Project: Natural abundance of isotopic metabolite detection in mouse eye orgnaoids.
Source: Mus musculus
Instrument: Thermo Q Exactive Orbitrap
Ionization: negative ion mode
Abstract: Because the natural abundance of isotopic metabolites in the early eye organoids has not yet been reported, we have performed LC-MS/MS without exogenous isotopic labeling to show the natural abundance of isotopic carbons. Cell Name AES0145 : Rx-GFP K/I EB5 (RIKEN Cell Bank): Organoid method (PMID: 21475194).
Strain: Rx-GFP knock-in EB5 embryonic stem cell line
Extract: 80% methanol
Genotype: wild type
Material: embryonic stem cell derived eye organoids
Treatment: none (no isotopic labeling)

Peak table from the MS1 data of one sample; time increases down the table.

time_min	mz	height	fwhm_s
9.93	462.0371	4.5e5	26
9.93	119.0479	4.4e5	23
9.93	400.1312	4.3e5	15
9.93	728.1473	4.2e5	11
9.93	257.1119	4.0e5	26
9.93	199.9771	3.7e5	19
9.93	626.0459	3.7e5	26
9.93	271.1272	3.1e5	24
9.93	200.3523	2.9e5	14
9.93	201.0514	2.8e5	24
9.93	260.0878	2.4e5	19
9.93	72.0091	2.1e5	21
9.93	199.7562	2.0e5	15
9.93	721.1027	1.8e5	19
9.93	258.9789	1.5e5	18
9.93	550.0465	1.5e5	11
9.93	148.0712	1.2e5	37
9.93	222.0357	1.2e5	21
9.93	668.0286	1.2e5	8
9.93	304.1349	1.0e5	18
9.93	166.0622	9.1e4	14
9.96	118.0474	3.9e5	16
9.96	118.0565	3.7e5	19
9.96	394.0709	3.6e5	23
9.96	118.1860	3.4e5	11
9.96	476.0734	3.4e5	23
9.96	200.0664	3.4e5	24
9.96	216.0277	3.0e5	27
9.96	82.0033	2.7e5	77
9.96	810.1513	2.7e5	11
9.96	558.0777	2.5e5	23
9.96	422.0191	2.4e5	19
9.96	304.0391	2.1e5	19
9.96	504.0212	2.1e5	18
9.96	786.0644	1.9e5	19
9.96	200.0386	1.8e5	13
9.96	603.0775	1.7e5	19
9.96	722.0846	1.3e5	15
9.96	342.0129	1.1e5	18
9.96	424.0160	1.0e5	13
